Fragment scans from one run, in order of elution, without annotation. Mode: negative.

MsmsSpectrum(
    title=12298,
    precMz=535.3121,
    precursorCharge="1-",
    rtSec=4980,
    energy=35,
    peaks={253.2905: 46, 489.1320: 100}
)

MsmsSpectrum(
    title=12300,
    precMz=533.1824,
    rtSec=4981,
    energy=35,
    peaks={190.9827: 49, 193.1238: 68, 245.1734: 12, 289.3383: 14, 293.3519: 12, 297.0217: 17, 298.9806: 15, 339.2549: 34, 359.2176: 13, 387.4322: 37, 448.0969: 11, 487.2633: 100, 488.7742: 52, 489.4944: 29, 495.9652: 21, 514.7432: 17, 515.4678: 28, 516.3999: 12}
)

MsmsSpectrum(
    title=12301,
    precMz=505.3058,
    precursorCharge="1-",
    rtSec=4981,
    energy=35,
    peaks={243.2373: 5, 279.2922: 100, 280.2743: 91}
)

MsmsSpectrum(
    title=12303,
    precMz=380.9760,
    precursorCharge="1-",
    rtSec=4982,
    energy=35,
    peaks={118.8971: 99, 169.0045: 100, 230.9777: 73, 281.1111: 15, 286.8443: 18, 295.3279: 20, 297.2806: 21, 319.2193: 12, 321.3733: 14, 331.1421: 14, 332.9801: 16, 335.3507: 14, 337.3575: 12, 344.2443: 10, 345.3623: 14, 352.9132: 9, 361.8256: 17, 363.2162: 45}
)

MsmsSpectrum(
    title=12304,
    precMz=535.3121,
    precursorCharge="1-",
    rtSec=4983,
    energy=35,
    peaks={276.1669: 8, 489.6600: 30, 490.3499: 100, 500.1953: 7, 518.5417: 9}
)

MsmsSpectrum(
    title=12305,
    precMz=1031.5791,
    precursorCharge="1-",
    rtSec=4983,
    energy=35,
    peaks={700.1907: 21, 781.5562: 7, 839.5172: 24, 879.6924: 16, 957.9568: 16, 969.5859: 100, 987.6267: 8, 995.5048: 28, 1013.3994: 76, 1014.2268: 5, 1023.2197: 29}
)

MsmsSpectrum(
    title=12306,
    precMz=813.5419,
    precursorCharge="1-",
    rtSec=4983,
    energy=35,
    peaks={279.1620: 65, 293.3118: 39, 505.2968: 100, 753.5678: 4, 795.3543: 4}
)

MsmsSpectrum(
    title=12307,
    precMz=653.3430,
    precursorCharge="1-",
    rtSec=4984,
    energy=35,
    peaks={273.1070: 9, 311.2920: 30, 386.2085: 25, 396.9928: 30, 447.4967: 38, 470.0302: 35, 481.3444: 16, 505.4095: 100, 509.2253: 19, 567.1164: 17, 591.2264: 37, 606.5966: 54, 607.5329: 35, 608.2877: 14, 635.3987: 98, 637.2982: 31, 638.4171: 26, 647.1124: 14}
)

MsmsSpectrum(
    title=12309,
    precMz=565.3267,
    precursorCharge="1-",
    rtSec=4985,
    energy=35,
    peaks={505.3616: 100}
)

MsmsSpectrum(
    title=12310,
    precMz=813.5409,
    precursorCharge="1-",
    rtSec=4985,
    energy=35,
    peaks={279.2655: 37, 293.2234: 22, 505.2915: 100, 753.4636: 7}
)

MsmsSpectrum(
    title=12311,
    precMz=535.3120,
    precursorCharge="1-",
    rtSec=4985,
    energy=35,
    peaks={253.1764: 19, 254.2054: 23, 490.1390: 100, 492.4282: 6, 499.8245: 6}
)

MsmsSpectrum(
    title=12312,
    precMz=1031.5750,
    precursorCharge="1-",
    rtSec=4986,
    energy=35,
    peaks={419.3681: 23, 603.1904: 7, 621.5233: 14, 721.4874: 36, 722.1555: 5, 733.1206: 8, 893.7356: 8, 955.7321: 25, 969.6273: 100, 974.0073: 5, 985.6592: 33, 987.2576: 20, 1013.5886: 8}
)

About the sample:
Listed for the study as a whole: Petroselinum crispum, blank sample
Acquired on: LTQ-FT (Thermo Fisher Scientific)
This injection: cultivar: Paramount; tissue: shoot; organism: Petroselinum crispum
Title: LC-MS analysis of parsley
Accession: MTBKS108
